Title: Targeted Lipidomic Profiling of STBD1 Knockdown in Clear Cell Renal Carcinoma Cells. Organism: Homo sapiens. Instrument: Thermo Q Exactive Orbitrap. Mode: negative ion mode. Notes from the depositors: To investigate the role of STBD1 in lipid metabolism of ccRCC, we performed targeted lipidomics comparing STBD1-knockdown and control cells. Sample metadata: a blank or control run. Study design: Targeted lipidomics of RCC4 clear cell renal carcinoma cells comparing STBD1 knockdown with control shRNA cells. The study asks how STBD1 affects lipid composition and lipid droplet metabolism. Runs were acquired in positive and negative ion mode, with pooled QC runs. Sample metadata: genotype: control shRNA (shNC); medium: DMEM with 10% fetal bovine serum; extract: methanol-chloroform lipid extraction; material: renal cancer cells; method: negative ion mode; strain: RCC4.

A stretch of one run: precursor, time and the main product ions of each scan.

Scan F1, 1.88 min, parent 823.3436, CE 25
mz,intensity
100.9319,26
115.9191,59
158.9751,100
226.9635,25
303.2990,21
581.1052,21
581.1865,74
768.4050,19

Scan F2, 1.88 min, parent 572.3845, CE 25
mz,intensity
224.0688,10
287.2864,100
512.2862,3
512.3629,78

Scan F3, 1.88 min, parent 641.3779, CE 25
mz,intensity
112.9844,100
300.3191,2
491.7938,2
536.8522,2

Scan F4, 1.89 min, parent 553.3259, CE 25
mz,intensity
105.9506,9
110.0963,8
114.9600,7
196.0374,10
227.9525,10
244.1795,8
288.2924,100
304.1913,10
485.3386,86

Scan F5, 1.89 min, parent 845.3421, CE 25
mz,intensity
112.9844,100
151.8761,10
174.1462,11
180.9725,19
248.9596,17
465.1613,11
544.3354,9
638.3516,11
719.5681,10

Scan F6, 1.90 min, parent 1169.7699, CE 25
mz,intensity
112.9842,100
268.2579,19
298.3656,25
511.0550,23
997.4020,23

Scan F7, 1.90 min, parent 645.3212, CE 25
mz,intensity
107.9405,9
116.9272,100
441.0263,12
602.0902,9

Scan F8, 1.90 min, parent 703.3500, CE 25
mz,intensity
84.0208,9
114.8642,10
146.9601,17
174.9556,100
225.0604,9
461.7728,11

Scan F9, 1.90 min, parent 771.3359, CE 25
mz,intensity
174.9554,100
176.0981,13
253.8972,13
531.9824,14
549.8588,12
581.1139,28
581.2056,26

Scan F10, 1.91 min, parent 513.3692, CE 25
mz,intensity
78.9576,1
168.0423,1
224.0690,11
242.0794,2
288.2925,100
513.3688,32

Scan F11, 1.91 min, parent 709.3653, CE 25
mz,intensity
112.9844,100
180.9722,5
209.1591,4
210.2257,3
304.2283,3
353.2183,3
522.1197,4
612.6175,4
623.9844,5

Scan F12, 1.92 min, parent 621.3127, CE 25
mz,intensity
112.9845,16
192.2105,14
206.1347,17
288.2939,70
485.3367,100
512.3036,16

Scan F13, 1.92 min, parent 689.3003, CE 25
mz,intensity
84.0720,18
139.8873,19
188.8171,19
256.1716,17
288.2927,61
356.1520,19
457.3031,29
473.7172,25
485.3388,100
541.4839,20

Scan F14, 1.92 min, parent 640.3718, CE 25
mz,intensity
93.3003,25
97.4800,100
112.9840,98
118.4374,24
149.5943,27
160.4649,26
182.6528,22
197.3665,25
210.9181,24
276.1134,24

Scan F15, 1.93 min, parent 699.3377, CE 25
mz,intensity
78.8936,18
102.9554,100
112.9841,20
307.7661,21
323.7235,18
353.8191,20
595.5989,20

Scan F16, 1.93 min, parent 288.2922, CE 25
mz,intensity
82.0482,11
142.9016,10
215.8457,10
239.0395,10
252.2821,9
288.2931,100

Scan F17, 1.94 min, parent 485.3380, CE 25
mz,intensity
140.0109,2
196.0374,11
214.0482,3
288.2926,100
485.3376,33

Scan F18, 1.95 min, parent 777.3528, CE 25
mz,intensity
112.9843,100
180.9725,13
301.0753,10
336.3826,9
386.0845,9
530.9174,10
543.7818,9
628.4246,10
755.3187,10

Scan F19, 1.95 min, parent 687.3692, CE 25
mz,intensity
100.9318,26
115.9194,61
158.9749,100
178.0516,17
293.0797,17

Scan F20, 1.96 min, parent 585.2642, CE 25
mz,intensity
272.2812,56
467.0835,65
581.1370,100
585.2667,66

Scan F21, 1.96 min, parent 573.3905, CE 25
mz,intensity
168.0421,1
224.0692,9
242.0806,3
265.8854,1
288.2927,100
323.1508,1
334.3656,1
494.4201,1
513.3690,83
540.1624,1

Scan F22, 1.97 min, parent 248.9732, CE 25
mz,intensity
248.9195,1
248.9731,100
249.0158,1
249.0266,1

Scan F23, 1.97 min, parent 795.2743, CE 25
mz,intensity
100.9321,29
115.9195,100
149.0208,18
158.9747,71
174.0874,20
332.2008,16
410.0139,17
432.9099,15
633.1232,16

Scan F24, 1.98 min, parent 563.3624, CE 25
mz,intensity
97.4754,70
123.7288,67
133.1047,68
288.2919,100
494.2670,71

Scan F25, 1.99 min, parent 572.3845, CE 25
mz,intensity
97.0664,13
287.2861,100
293.2326,12
305.6719,13
447.2852,14
475.4646,11
512.3627,86

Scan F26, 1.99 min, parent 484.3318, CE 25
mz,intensity
94.0148,5
196.0377,8
251.0840,4
287.2864,100
291.8421,4
370.3508,4
471.6684,4
484.3329,28

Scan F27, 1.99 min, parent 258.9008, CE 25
mz,intensity
88.9427,1
99.9244,18
146.9375,2
200.8310,2
200.8584,100

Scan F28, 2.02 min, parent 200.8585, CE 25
mz,intensity
75.0069,1
99.9245,21
100.9322,1
115.9198,1
139.1117,2
157.0869,1
158.8932,1
183.1024,1
184.7924,1
200.8589,100

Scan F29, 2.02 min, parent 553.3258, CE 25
mz,intensity
145.9514,7
170.9426,8
188.0952,7
196.0396,10
288.2928,100
485.3391,68

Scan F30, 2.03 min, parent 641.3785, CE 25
mz,intensity
112.9844,100
190.1131,12
214.0100,12
609.7875,16

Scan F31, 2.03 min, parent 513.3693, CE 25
mz,intensity
78.9570,2
168.0425,1
224.0691,11
242.0801,3
288.2927,100
288.3259,2
513.3689,28

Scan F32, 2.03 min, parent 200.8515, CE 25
mz,intensity
97.0277,3
99.9244,100
115.9196,8
139.1116,14
157.0867,4
183.1018,4

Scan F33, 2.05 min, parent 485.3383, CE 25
mz,intensity
78.9571,1
140.0113,1
196.0375,11
214.0483,2
288.2926,100
485.3380,36

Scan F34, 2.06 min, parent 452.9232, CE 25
mz,intensity
112.9844,100
124.0313,20
127.1341,21
240.1213,22
248.9599,22
262.2234,18

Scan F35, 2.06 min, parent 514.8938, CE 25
mz,intensity
100.0547,25
144.9339,31
165.0596,28
174.9557,65
235.2052,28
242.9429,37
288.2919,60
289.2959,100
330.9029,31

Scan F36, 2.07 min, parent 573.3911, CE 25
mz,intensity
224.0698,14
279.1470,4
288.2928,100
466.7917,4
487.1077,5
513.3696,77

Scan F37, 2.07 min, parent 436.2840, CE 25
mz,intensity
76.9810,2
78.9569,5
110.9508,2
140.0105,9
181.1204,2
196.0375,28
239.2380,7
375.2333,3
436.2834,100

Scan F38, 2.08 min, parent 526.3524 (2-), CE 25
mz,intensity
79.8627,6
91.3713,7
97.4778,14
152.2024,7
173.1292,7
352.2592,7
466.3303,100
473.7715,8
911.5980,8

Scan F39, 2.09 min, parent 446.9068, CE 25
mz,intensity
97.4773,24
102.8172,21
174.9556,100
272.7898,22

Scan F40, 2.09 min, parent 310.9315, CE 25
mz,intensity
89.5458,11
90.2691,9
97.4792,19
100.5723,10
165.2932,10
174.9553,100
242.5550,9
267.2191,9

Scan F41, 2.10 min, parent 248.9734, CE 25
mz,intensity
248.9195,1
248.9731,100
249.0158,1
249.0266,1

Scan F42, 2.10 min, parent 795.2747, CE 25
mz,intensity
100.9318,35
115.9193,93
122.1430,24
158.9743,100
297.9987,28
781.5449,33

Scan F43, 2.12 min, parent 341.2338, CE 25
mz,intensity
100.9317,27
115.9195,62
116.9274,7
158.9747,57
159.9754,7
222.8405,100
223.8414,9
297.2435,31

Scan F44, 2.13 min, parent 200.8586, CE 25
mz,intensity
75.0068,1
99.9244,19
100.9253,1
115.9196,1
139.1122,2
183.1016,1
200.8588,100

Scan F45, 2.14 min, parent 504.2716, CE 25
mz,intensity
97.4765,28
97.4818,15
199.4237,15
221.2590,14
436.2845,100

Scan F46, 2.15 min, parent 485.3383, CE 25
mz,intensity
76.9145,5
109.8906,6
196.0387,9
288.2926,100
302.0264,6
485.3388,37

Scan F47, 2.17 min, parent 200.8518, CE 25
mz,intensity
77.9347,4
88.8997,4
97.0278,6
99.9244,100
115.9196,6
139.1122,16
143.1068,6
157.0866,7
166.0659,5
183.1026,12

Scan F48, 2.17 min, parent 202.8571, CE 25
mz,intensity
92.9403,15
116.9268,25
142.9239,15
202.8571,100

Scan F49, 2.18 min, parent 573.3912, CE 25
mz,intensity
87.9189,10
179.0540,9
288.2928,100
363.3747,10
473.6822,10
513.3677,71

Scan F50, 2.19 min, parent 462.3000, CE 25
mz,intensity
78.9570,7
88.9695,5
140.0109,12
146.9990,5
196.0375,21
240.1955,5
265.2526,6
413.0492,5
462.2988,100

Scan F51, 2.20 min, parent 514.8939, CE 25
mz,intensity
109.0737,20
168.8661,24
174.9562,100
203.9902,22
242.9432,58
289.2961,27
312.0967,21

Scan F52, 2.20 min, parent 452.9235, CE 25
mz,intensity
84.7052,17
89.8485,16
92.6767,17
97.4804,35
112.9844,100
139.2905,15
219.0763,18
276.2482,17

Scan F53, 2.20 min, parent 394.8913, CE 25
mz,intensity
89.7737,33
97.4795,45
108.0032,34
146.9383,35
190.9279,100

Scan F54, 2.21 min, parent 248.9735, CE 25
mz,intensity
112.9844,1
248.9731,100

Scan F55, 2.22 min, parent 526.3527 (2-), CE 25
mz,intensity
97.4786,55
122.5448,18
126.1668,17
131.9965,19
160.8979,18
179.0670,20
233.7990,18
466.3316,100
522.9536,24
899.4492,21

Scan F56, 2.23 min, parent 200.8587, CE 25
mz,intensity
75.0068,1
97.0277,2
99.9245,20
115.9196,1
139.1121,4
157.0860,1
157.1235,1
183.1028,2
197.8078,1
200.8589,100

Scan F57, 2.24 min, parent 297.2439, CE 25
mz,intensity
97.4795,28
138.8080,12
160.9741,12
212.6949,13
297.2430,100

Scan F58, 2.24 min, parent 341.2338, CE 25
mz,intensity
75.0068,8
100.9318,25
115.9196,61
158.9744,54
199.8503,11
222.8402,100
223.8412,16
297.2433,40
312.9952,8
341.2318,8

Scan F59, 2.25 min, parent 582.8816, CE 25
mz,intensity
102.8587,41
126.1504,38
174.9552,100
242.9430,77
279.1537,60
581.0808,75

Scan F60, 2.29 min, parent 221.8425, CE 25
mz,intensity
101.9893,6
123.9004,12
162.8378,13
221.8423,100

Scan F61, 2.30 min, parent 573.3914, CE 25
mz,intensity
140.0612,12
255.0030,11
288.2918,97
513.3703,100

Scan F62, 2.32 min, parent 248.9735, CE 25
mz,intensity
112.9843,1
248.9731,100

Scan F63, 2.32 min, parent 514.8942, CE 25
mz,intensity
94.0034,32
111.1225,38
123.0330,34
174.9559,100
179.1045,32
242.9432,86
289.2979,52
308.8405,35
325.1455,41
463.1823,37

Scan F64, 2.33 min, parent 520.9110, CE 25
mz,intensity
112.9841,100
157.1920,24
248.9608,38
314.6985,25
363.2877,23
412.4158,25

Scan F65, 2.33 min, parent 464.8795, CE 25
mz,intensity
78.0327,74
97.0054,76
192.9277,87
242.1086,100
449.5225,90

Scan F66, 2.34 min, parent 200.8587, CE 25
mz,intensity
75.0069,2
99.9244,21
115.9194,1
139.1122,5
171.0182,1
183.1026,3
200.8589,100

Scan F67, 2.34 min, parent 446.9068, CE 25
mz,intensity
93.2654,23
97.4774,31
135.7395,15
174.9548,100
242.9432,44

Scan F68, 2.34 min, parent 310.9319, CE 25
mz,intensity
140.0105,7
174.9554,100
231.2672,8

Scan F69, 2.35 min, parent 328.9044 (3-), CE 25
mz,intensity
90.9318,36
96.0850,19
146.9223,100
192.9285,57
238.4381,20
244.2393,22
282.8536,21
380.1599,21
385.5476,21
422.3263,21

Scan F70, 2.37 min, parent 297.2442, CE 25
mz,intensity
92.9263,15
148.9485,12
297.2430,100

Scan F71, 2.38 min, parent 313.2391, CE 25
mz,intensity
75.0067,100
97.4789,48
144.9217,34
178.2760,31
297.4581,33
313.2378,88

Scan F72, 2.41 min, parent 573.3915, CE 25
mz,intensity
173.0374,20
181.9664,17
288.2937,100
457.5117,21
509.4759,19
513.3698,60
516.4079,21

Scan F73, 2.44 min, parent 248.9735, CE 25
mz,intensity
112.9844,1
248.9731,100

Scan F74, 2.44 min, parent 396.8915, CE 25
mz,intensity
84.0807,22
90.9653,21
96.1298,25
102.9319,27
146.9230,72
174.9566,22
192.9287,100
303.7257,22

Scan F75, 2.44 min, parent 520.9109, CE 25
mz,intensity
85.3696,42
86.5169,42
97.4758,54
97.4815,55
107.3614,53
112.9839,100
159.7086,37
174.9566,38
256.4678,37
283.7862,52

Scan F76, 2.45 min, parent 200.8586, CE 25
mz,intensity
75.0070,4
97.0266,2
99.9245,22
107.9297,2
138.9914,2
139.1121,7
157.0867,2
183.1019,4
200.8587,100

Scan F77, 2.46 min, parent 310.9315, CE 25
mz,intensity
79.3319,6
97.4749,10
97.4804,10
111.6904,6
143.5629,6
174.9555,100
250.3886,6

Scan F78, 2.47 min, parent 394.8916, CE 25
mz,intensity
97.4805,37
146.9379,40
190.9279,100
301.7393,27

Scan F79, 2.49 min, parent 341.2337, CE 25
mz,intensity
75.0069,14
100.9317,30
115.9196,73
129.8335,10
158.9740,53
222.8403,100
297.2444,36
341.2343,14

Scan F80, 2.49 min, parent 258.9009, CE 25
mz,intensity
99.9239,18
117.8380,5
146.9380,7
200.8584,100
221.8459,5

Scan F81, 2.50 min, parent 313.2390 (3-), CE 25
mz,intensity
75.0067,70
97.4774,100
131.0883,23
151.9996,23
233.3963,27
313.2384,67
436.0328,32
451.0883,26
469.7919,22
810.4185,26

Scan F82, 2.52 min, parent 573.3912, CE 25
mz,intensity
130.9125,24
180.8605,22
288.2927,100
382.7834,27
513.3679,60

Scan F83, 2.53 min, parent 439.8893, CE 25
mz,intensity
85.4095,64
97.4760,100
146.2211,55
153.0104,59
195.4087,63
217.4553,65
330.8324,60

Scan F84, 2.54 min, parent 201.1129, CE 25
mz,intensity
97.0279,12
99.9246,81
100.9242,8
115.9195,13
127.1113,7
139.1120,27
156.8952,9
173.1445,6
183.1027,9
201.1127,100

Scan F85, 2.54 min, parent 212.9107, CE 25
mz,intensity
118.9228,100
151.1116,26
169.1227,36
180.8581,58
195.1027,30
212.9103,96

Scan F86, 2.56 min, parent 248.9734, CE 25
mz,intensity
112.9843,1
248.9731,100

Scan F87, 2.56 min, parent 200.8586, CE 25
mz,intensity
83.0483,2
99.9245,21
100.9317,2
115.9192,4
139.1114,9
178.0182,2
183.0673,3
183.1037,3
200.8589,100

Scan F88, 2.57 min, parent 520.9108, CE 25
mz,intensity
112.9844,100
119.0765,36
126.1115,33
135.9822,38
248.9614,43
382.1134,37
407.4849,38

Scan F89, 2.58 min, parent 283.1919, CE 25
mz,intensity
283.1907,80
283.2222,27
283.2634,100

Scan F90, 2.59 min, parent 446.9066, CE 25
mz,intensity
88.0198,11
89.9422,11
121.0923,12
174.9556,100
242.9435,46
300.1982,14
345.1995,13

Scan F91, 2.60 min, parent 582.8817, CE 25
mz,intensity
97.4753,100
113.8285,65
121.3557,68
174.9567,97
191.6156,63
191.7494,66
196.6981,67
413.9972,77

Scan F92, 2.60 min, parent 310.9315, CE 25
mz,intensity
146.9598,12
174.9552,100
308.0374,8

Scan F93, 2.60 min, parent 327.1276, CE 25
mz,intensity
99.9240,13
100.9321,12
115.9194,13
116.9274,38
146.9380,13
249.9311,6
272.7675,6
327.1276,100

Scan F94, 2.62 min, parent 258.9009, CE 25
mz,intensity
99.9239,18
146.9374,5
200.8584,100
215.8170,5
252.2981,5
254.2738,4

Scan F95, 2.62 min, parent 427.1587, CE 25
mz,intensity
77.1117,29
83.9927,34
99.9240,100
115.9193,51
116.9264,35
169.0356,32
175.0731,30

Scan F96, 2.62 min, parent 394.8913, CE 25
mz,intensity
97.4800,52
99.8824,26
146.9377,86
182.2437,26
190.9281,100
194.5416,27

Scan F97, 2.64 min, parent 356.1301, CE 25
mz,intensity
99.9241,42
115.9194,47
116.9272,62
182.8024,31
264.8448,30
317.1260,33
330.1513,100

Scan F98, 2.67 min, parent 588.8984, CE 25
mz,intensity
124.7207,100
142.1237,88

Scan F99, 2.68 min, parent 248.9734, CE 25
mz,intensity
112.9843,1
248.9731,100

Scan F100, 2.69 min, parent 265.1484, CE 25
mz,intensity
97.4777,27
109.4105,14
115.3726,12
116.9426,13
154.6067,15
178.3921,15
230.3993,16
265.1478,100
